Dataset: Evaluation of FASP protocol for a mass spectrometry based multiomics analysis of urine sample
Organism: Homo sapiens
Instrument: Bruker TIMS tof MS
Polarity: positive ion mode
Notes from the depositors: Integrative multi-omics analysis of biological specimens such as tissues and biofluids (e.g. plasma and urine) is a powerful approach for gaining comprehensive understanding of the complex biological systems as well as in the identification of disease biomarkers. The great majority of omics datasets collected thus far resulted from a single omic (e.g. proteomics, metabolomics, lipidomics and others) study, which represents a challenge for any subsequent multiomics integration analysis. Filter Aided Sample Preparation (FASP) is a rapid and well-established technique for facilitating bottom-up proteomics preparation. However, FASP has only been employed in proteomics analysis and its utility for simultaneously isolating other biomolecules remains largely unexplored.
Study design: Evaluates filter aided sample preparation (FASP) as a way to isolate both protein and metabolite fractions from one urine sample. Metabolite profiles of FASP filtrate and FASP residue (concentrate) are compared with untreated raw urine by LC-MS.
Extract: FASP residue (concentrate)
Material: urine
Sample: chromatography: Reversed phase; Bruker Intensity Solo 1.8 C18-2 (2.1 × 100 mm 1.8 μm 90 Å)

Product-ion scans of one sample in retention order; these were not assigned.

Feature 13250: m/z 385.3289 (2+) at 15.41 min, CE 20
41.621 [4], 43.054 [18], 45.033 [34], 57.070 [66], 60.081 [21], 67.054 [17], 71.474 [5], 81.243 [4], 86.095 [20], 105.165 [4], 107.084 [4], 108.728 [4], 109.099 [14], 124.998 [36], 139.554 [12], 184.072 [100], 185.076 [14], 201.204 [4], 241.150 [9], 264.265 [74], 275.132 [4], 324.320 [16], 325.214 [12], 341.360 [14], 359.941 [17], 387.195 [15], 425.920 [4], 448.339 [16], 465.171 [4], 659.821 [4], 664.205 [4]

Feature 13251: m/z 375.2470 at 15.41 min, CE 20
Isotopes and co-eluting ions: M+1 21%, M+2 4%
59.894 [2], 75.930 [2], 167.179 [2], 168.152 [2], 198.872 [9], 211.039 [9], 296.124 [9], 301.148 [6], 302.142 [7], 311.069 [12], 375.248 [100]

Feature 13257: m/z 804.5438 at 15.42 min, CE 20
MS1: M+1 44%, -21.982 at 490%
57.071 [3], 124.998 [5], 133.100 [6], 146.981 [35], 166.062 [5], 166.917 [4], 169.172 [4], 176.992 [5], 181.026 [4], 184.072 [100], 186.074 [3], 222.191 [3], 293.280 [3], 313.268 [6], 420.888 [4], 441.239 [4], 525.289 [3], 599.501 [4], 600.500 [7], 601.559 [4], 615.472 [4], 621.481 [23], 622.484 [10], 623.488 [6], 623.518 [4], 624.615 [3], 630.473 [4], 661.380 [5], 663.489 [4], 745.488 [6], 774.366 [4], 782.535 [4], 782.561 [5], 797.575 [3], 802.685 [8], 804.542 [60]

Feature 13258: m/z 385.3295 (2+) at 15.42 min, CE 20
56.402 [7], 57.072 [28], 60.078 [55], 80.630 [7], 82.064 [46], 93.129 [7], 112.087 [35], 137.022 [30], 158.547 [55], 172.072 [34], 184.072 [100], 236.235 [56], 250.251 [28], 264.265 [72], 265.270 [70], 281.240 [25], 298.175 [7], 368.384 [25], 369.395 [25], 387.328 [35], 404.616 [7], 481.667 [7], 513.754 [7], 665.648 [7]

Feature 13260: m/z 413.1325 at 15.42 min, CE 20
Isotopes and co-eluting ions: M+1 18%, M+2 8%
45.033 [19], 87.964 [5], 142.938 [100], 143.136 [5], 168.997 [5], 184.070 [46], 199.147 [59], 216.102 [34], 233.224 [12], 258.020 [5], 278.280 [30], 317.140 [27], 321.249 [14], 322.254 [12], 334.242 [32], 365.875 [5], 413.133 [16]

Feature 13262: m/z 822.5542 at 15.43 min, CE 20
86.096 [6], 146.946 [8], 146.980 [14], 162.949 [6], 184.072 [100], 185.076 [6], 186.078 [11], 191.995 [5], 299.234 [7], 335.220 [5], 378.223 [6], 410.848 [6], 563.435 [6], 624.560 [8], 637.473 [16], 638.475 [9], 638.580 [7], 639.491 [8], 640.502 [12], 640.599 [10], 652.595 [5], 654.615 [6], 661.479 [6], 722.479 [6], 747.482 [6], 761.465 [7], 764.584 [8], 783.570 [6], 804.548 [6], 805.554 [6], 806.593 [6], 820.527 [15], 822.564 [9]

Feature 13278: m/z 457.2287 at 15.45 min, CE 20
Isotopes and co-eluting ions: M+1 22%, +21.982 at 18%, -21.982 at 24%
41.039 [23], 71.086 [22], 82.077 [14], 84.082 [21], 135.954 [8], 137.133 [16], 146.861 [4], 152.150 [9], 168.152 [4], 193.123 [23], 284.870 [9], 318.100 [19], 319.192 [13], 338.273 [15], 339.286 [15], 405.207 [15], 422.370 [11], 427.303 [20], 439.229 [6], 439.501 [4], 442.234 [16], 457.230 [100]

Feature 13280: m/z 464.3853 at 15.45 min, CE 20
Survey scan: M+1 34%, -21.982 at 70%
53.017 [1], 93.070 [6], 98.034 [5], 124.998 [6], 163.014 [5], 184.072 [12], 197.022 [7], 212.855 [2], 215.087 [6], 251.037 [4], 256.027 [6], 263.035 [3], 273.253 [6], 289.805 [1], 310.806 [3], 338.954 [1], 387.080 [4], 406.991 [1], 437.142 [4], 446.295 [4], 464.384 [100]

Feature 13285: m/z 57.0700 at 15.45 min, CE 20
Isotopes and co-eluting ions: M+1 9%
44.706 [100]

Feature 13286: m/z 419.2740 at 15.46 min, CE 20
67.056 [17], 69.069 [14], 108.085 [8], 109.099 [13], 114.098 [16], 122.972 [13], 154.022 [10], 184.075 [10], 190.927 [9], 191.014 [7], 215.786 [11], 237.859 [7], 237.888 [3], 261.094 [13], 264.269 [9], 283.048 [8], 301.178 [8], 303.216 [9], 314.026 [11], 315.155 [12], 316.060 [3], 325.740 [22], 351.245 [10], 358.145 [3], 366.387 [3], 393.109 [3], 419.271 [100]

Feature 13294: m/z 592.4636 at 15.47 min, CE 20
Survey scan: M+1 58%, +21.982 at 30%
45.032 [4], 55.054 [8], 166.069 [12], 184.069 [24], 253.191 [3], 267.264 [18], 285.879 [3], 316.311 [3], 335.180 [9], 342.705 [3], 349.977 [3], 357.143 [11], 379.802 [12], 387.838 [9], 411.876 [3], 416.305 [7], 420.416 [9], 424.860 [4], 454.186 [7], 457.228 [18], 504.078 [3], 592.470 [100]

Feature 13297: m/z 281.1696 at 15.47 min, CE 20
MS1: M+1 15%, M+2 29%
81.069 [77], 95.086 [100], 144.057 [54], 161.098 [42], 209.190 [46], 246.971 [17], 247.998 [34], 271.808 [13]

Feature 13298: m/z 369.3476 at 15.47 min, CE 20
42.035 [39], 43.054 [34], 44.051 [34], 55.053 [33], 55.061 [35], 57.069 [100], 67.053 [41], 68.725 [7], 81.072 [46], 81.391 [7], 86.093 [20], 95.087 [29], 109.100 [21], 119.085 [38], 122.627 [7], 123.079 [47], 123.116 [30], 124.117 [12], 124.997 [39], 135.114 [63], 150.386 [7], 161.131 [17], 180.485 [7], 184.068 [35], 201.167 [24], 219.205 [8], 233.223 [28], 258.225 [37], 262.250 [21], 352.393 [32], 360.053 [10], 369.350 [19]

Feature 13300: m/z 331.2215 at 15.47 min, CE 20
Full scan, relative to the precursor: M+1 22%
57.069 [100], 199.134 [61], 205.016 [11], 208.821 [11], 238.121 [11], 300.241 [11], 331.220 [100]

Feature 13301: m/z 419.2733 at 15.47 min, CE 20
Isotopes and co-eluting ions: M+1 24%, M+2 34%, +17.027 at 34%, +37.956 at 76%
55.054 [14], 58.073 [16], 98.983 [6], 123.105 [2], 163.006 [10], 170.993 [5], 180.181 [13], 184.071 [33], 198.104 [2], 198.998 [7], 211.028 [8], 229.041 [10], 235.135 [12], 243.086 [5], 250.045 [17], 260.252 [2], 261.145 [9], 264.247 [10], 265.244 [9], 345.390 [2], 383.800 [9], 388.282 [8], 419.273 [100]

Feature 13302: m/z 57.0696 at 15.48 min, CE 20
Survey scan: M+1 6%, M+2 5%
42.960 [100], 44.393 [100], 50.789 [100]

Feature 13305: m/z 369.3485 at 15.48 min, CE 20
40.964 [29], 41.039 [20], 42.621 [6], 44.049 [52], 45.033 [49], 55.055 [34], 57.069 [86], 59.032 [28], 60.081 [43], 60.759 [9], 61.039 [73], 67.056 [39], 71.085 [62], 73.027 [28], 81.066 [39], 121.064 [20], 123.117 [27], 133.087 [34], 147.116 [100], 161.132 [40], 179.178 [32], 183.101 [37], 183.115 [20], 184.075 [17], 185.132 [26], 187.146 [19], 197.133 [21], 204.183 [16], 236.238 [33], 243.207 [32], 253.189 [11], 260.246 [19], 270.508 [6], 301.389 [26], 369.349 [70]

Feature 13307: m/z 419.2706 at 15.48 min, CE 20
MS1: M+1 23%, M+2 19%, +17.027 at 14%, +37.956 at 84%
43.061 [15], 45.034 [12], 55.056 [16], 57.070 [9], 71.073 [17], 146.967 [10], 155.008 [17], 158.052 [3], 185.010 [12], 191.012 [13], 196.030 [11], 211.025 [5], 231.065 [11], 248.897 [3], 256.030 [3], 264.266 [14], 265.073 [13], 293.209 [10], 307.705 [3], 318.169 [6], 328.172 [7], 401.221 [7], 417.740 [3], 419.271 [100]

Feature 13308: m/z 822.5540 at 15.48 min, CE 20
162.955 [22], 163.147 [34], 165.016 [19], 173.134 [29], 184.073 [100], 213.104 [31], 232.902 [32], 245.128 [26], 253.063 [23], 284.969 [21], 337.223 [23], 518.320 [22], 573.494 [22], 576.509 [27], 626.576 [32], 637.475 [71], 639.487 [68], 641.504 [43], 652.599 [21], 756.534 [22], 762.567 [56], 764.582 [21], 765.479 [22], 780.532 [21], 798.040 [37], 804.542 [35], 805.549 [46], 806.567 [40], 807.556 [21], 812.510 [19], 820.526 [56], 820.588 [54], 822.552 [94]

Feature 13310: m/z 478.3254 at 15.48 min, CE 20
90.769 [10], 142.937 [47], 160.939 [10], 184.071 [45], 205.742 [10], 275.198 [12], 302.170 [39], 337.265 [30], 344.579 [10], 350.216 [27], 361.000 [11], 368.209 [50], 393.159 [39], 428.795 [35], 461.195 [62], 478.327 [100]

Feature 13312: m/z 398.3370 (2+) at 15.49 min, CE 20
41.038 [11], 41.916 [2], 43.054 [46], 45.033 [25], 55.053 [10], 57.070 [47], 57.519 [3], 60.081 [13], 70.071 [2], 71.084 [14], 73.027 [15], 80.700 [2], 103.053 [10], 119.779 [2], 121.064 [10], 124.999 [31], 165.019 [8], 165.090 [9], 173.017 [9], 184.072 [100], 185.074 [30], 196.960 [11], 203.974 [2], 230.257 [9], 247.207 [12], 255.212 [5], 262.249 [34], 264.266 [82], 265.270 [17], 265.690 [3], 299.158 [11], 321.321 [5], 382.404 [7], 398.339 [11], 480.330 [4], 613.635 [5]

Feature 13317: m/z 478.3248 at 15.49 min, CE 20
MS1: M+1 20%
59.050 [48], 206.044 [57], 312.085 [26], 321.245 [11], 358.172 [24], 361.272 [50], 435.090 [46], 460.296 [57], 464.811 [11], 478.322 [100]

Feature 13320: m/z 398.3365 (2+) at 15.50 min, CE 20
41.040 [17], 42.034 [13], 43.053 [16], 43.059 [12], 45.033 [31], 46.037 [16], 47.195 [2], 53.038 [6], 55.054 [9], 57.033 [11], 57.069 [20], 59.380 [2], 61.041 [10], 71.087 [25], 86.102 [13], 89.608 [2], 121.063 [26], 125.001 [13], 126.978 [9], 133.894 [7], 136.119 [7], 165.088 [10], 166.093 [15], 184.072 [100], 185.070 [12], 196.078 [2], 241.905 [2], 245.229 [15], 250.251 [12], 262.251 [23], 264.267 [45], 265.272 [12], 318.106 [23], 388.263 [7], 419.248 [6], 613.602 [8]

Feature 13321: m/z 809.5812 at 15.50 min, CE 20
124.999 [8], 137.130 [2], 146.889 [2], 146.981 [14], 148.985 [2], 166.062 [2], 184.072 [100], 185.076 [10], 283.170 [1], 502.325 [1], 531.252 [1], 603.526 [2], 604.536 [1], 621.476 [1], 624.564 [1], 625.512 [4], 626.509 [1], 626.580 [7], 627.453 [1], 628.518 [1], 652.596 [2], 749.511 [1], 750.504 [2], 750.576 [2], 776.599 [1], 780.546 [3], 783.567 [3], 788.667 [2], 791.568 [1], 795.623 [1], 806.556 [2], 807.563 [5], 807.629 [4], 809.582 [10]

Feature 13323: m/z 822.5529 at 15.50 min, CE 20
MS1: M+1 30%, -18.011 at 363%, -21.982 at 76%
162.954 [23], 184.071 [100], 185.077 [21], 311.253 [17], 453.192 [13], 455.215 [12], 475.241 [14], 528.340 [11], 599.500 [17], 603.540 [12], 604.536 [10], 632.563 [15], 637.469 [23], 638.585 [10], 639.496 [13], 639.582 [13], 640.590 [17], 642.579 [11], 650.092 [9], 652.590 [10], 654.583 [15], 696.445 [9], 754.607 [9], 761.468 [30], 763.476 [14], 782.577 [11], 804.552 [17], 806.563 [33], 806.606 [13], 807.548 [11], 809.643 [10], 811.583 [13], 815.712 [11], 820.528 [49], 820.598 [13], 822.557 [50]

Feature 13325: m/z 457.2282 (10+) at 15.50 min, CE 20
43.054 [33], 47.653 [4], 55.054 [42], 57.069 [57], 90.974 [22], 97.098 [13], 98.104 [18], 99.989 [4], 113.479 [4], 121.613 [4], 136.056 [9], 136.932 [4], 162.110 [14], 197.790 [4], 211.131 [16], 226.996 [4], 293.210 [10], 311.871 [4], 333.093 [4], 336.755 [4], 337.272 [14], 338.274 [18], 362.274 [14], 400.835 [7], 427.306 [24], 432.067 [4], 438.372 [12], 439.217 [4], 440.387 [9], 441.219 [14], 457.230 [100], 459.318 [13], 468.873 [4], 524.320 [4], 537.623 [4], 653.486 [11]

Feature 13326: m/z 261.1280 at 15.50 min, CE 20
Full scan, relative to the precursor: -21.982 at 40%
41.037 [100], 131.047 [63], 157.061 [58], 165.097 [56], 184.920 [13], 204.140 [37], 261.130 [55]

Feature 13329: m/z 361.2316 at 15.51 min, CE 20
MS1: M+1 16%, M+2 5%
45.061 [3], 52.961 [1], 55.917 [1], 83.022 [5], 100.959 [1], 127.035 [3], 138.983 [7], 168.976 [4], 192.839 [1], 225.892 [3], 306.161 [3], 357.958 [1], 361.233 [100]

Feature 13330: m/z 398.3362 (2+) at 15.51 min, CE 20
45.033 [67], 53.681 [3], 57.069 [14], 58.078 [11], 60.080 [12], 61.039 [13], 61.048 [7], 67.054 [16], 73.029 [14], 78.443 [3], 96.078 [11], 121.063 [8], 124.999 [30], 126.002 [13], 147.114 [13], 151.147 [10], 153.128 [13], 165.087 [23], 166.062 [13], 184.072 [100], 220.213 [12], 230.044 [5], 236.233 [9], 246.081 [5], 262.254 [14], 263.263 [10], 263.765 [6], 264.268 [35], 313.182 [11], 319.191 [8], 349.280 [12], 383.123 [7], 387.387 [12], 401.256 [5], 478.324 [9], 514.492 [7]

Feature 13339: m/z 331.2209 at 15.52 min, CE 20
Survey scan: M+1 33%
97.101 [82], 105.067 [47], 181.062 [34], 213.127 [51], 224.029 [57], 226.239 [11], 235.046 [11], 235.741 [11], 254.869 [58], 312.229 [46], 331.220 [100]

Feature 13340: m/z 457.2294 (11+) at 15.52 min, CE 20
46.179 [4], 57.069 [30], 68.013 [4], 71.088 [20], 72.173 [4], 81.433 [4], 86.130 [4], 86.833 [4], 107.084 [21], 109.099 [18], 119.083 [25], 133.100 [11], 147.116 [20], 156.138 [19], 194.999 [7], 206.970 [4], 207.035 [18], 284.897 [4], 286.427 [4], 339.718 [4], 350.050 [4], 368.502 [4], 371.240 [23], 383.335 [17], 399.169 [12], 457.225 [100], 459.242 [30], 459.854 [5], 460.245 [13], 460.404 [12], 528.433 [8], 534.177 [18], 853.463 [4], 884.505 [4], 892.610 [4], 1079.400 [4]

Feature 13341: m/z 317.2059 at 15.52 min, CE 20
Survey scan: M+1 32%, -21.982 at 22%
82.997 [13], 99.011 [13], 156.932 [13], 189.088 [100], 247.113 [49], 270.997 [36], 317.206 [89]

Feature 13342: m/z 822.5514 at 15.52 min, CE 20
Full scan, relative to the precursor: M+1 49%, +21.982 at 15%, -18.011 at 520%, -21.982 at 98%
124.999 [15], 135.040 [14], 146.980 [40], 159.114 [23], 162.953 [16], 165.162 [13], 166.063 [11], 175.147 [12], 184.072 [100], 342.309 [12], 386.141 [14], 481.225 [12], 568.510 [12], 593.550 [12], 628.537 [12], 630.611 [12], 637.477 [12], 637.506 [22], 638.480 [16], 639.487 [49], 639.556 [14], 641.308 [13], 648.381 [11], 652.592 [22], 653.606 [13], 663.500 [11], 693.495 [12], 708.810 [13], 750.583 [11], 754.533 [16], 764.485 [18], 764.547 [15], 805.551 [15], 809.638 [14], 820.532 [42], 822.556 [53]

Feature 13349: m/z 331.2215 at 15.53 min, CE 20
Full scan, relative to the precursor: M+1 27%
71.085 [32], 86.012 [11], 149.040 [52], 184.073 [60], 203.079 [68], 226.899 [35], 331.220 [100]

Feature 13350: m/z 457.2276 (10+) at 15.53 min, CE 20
45.033 [24], 55.017 [38], 55.054 [55], 98.981 [51], 139.110 [32], 145.100 [31], 147.116 [31], 150.892 [12], 158.134 [35], 161.124 [27], 166.061 [32], 167.014 [25], 172.990 [21], 184.071 [18], 231.082 [19], 241.224 [47], 260.244 [17], 270.381 [19], 290.115 [16], 311.221 [10], 324.190 [19], 337.269 [21], 352.210 [12], 357.183 [25], 377.261 [16], 380.117 [16], 380.282 [20], 388.040 [6], 392.311 [6], 422.376 [16], 424.364 [25], 439.366 [9], 457.228 [100], 459.213 [16], 459.248 [23], 459.343 [11]

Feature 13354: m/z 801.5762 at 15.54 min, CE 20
43.054 [3], 143.084 [2], 146.980 [9], 184.072 [100], 184.982 [1], 185.074 [10], 208.136 [2], 291.262 [2], 315.192 [2], 506.349 [2], 577.505 [2], 597.477 [2], 599.501 [4], 614.483 [2], 616.478 [2], 621.477 [7], 626.513 [2], 637.474 [2], 639.587 [3], 644.530 [2], 644.589 [2], 745.471 [3], 765.588 [2], 766.543 [2], 780.545 [2], 781.540 [5], 782.564 [5], 783.562 [3], 783.706 [2], 784.578 [4], 798.563 [2], 799.547 [3], 799.660 [8]

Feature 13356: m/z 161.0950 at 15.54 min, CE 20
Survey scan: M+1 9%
61.091 [40], 66.982 [12], 70.958 [12], 105.070 [100], 121.064 [78], 141.999 [12], 161.094 [85]

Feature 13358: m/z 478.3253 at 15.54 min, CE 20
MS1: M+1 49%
55.052 [98], 105.032 [89], 124.936 [71], 154.961 [57], 250.258 [15], 262.251 [59], 269.862 [15], 283.270 [100], 314.770 [15], 391.258 [52], 393.077 [61], 454.215 [92], 461.199 [52], 461.226 [15], 462.200 [36]

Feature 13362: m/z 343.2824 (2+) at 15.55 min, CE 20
43.041 [39], 43.054 [65], 56.925 [9], 57.069 [99], 58.066 [100], 65.039 [36], 82.061 [39], 89.358 [13], 93.795 [9], 96.397 [9], 154.543 [9], 174.255 [9], 184.072 [96], 184.090 [19], 264.269 [76], 265.268 [44], 284.351 [9], 315.297 [34], 323.008 [9], 345.236 [48], 430.301 [40], 481.777 [9], 587.261 [9], 595.405 [9]

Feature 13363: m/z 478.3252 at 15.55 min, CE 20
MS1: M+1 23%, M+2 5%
47.938 [15], 60.081 [80], 65.888 [15], 137.133 [73], 156.108 [54], 163.015 [68], 167.991 [93], 168.935 [15], 183.098 [78], 184.075 [47], 209.119 [90], 213.985 [20], 236.204 [15], 262.098 [85], 273.255 [64], 337.878 [15], 400.818 [100], 413.136 [81]
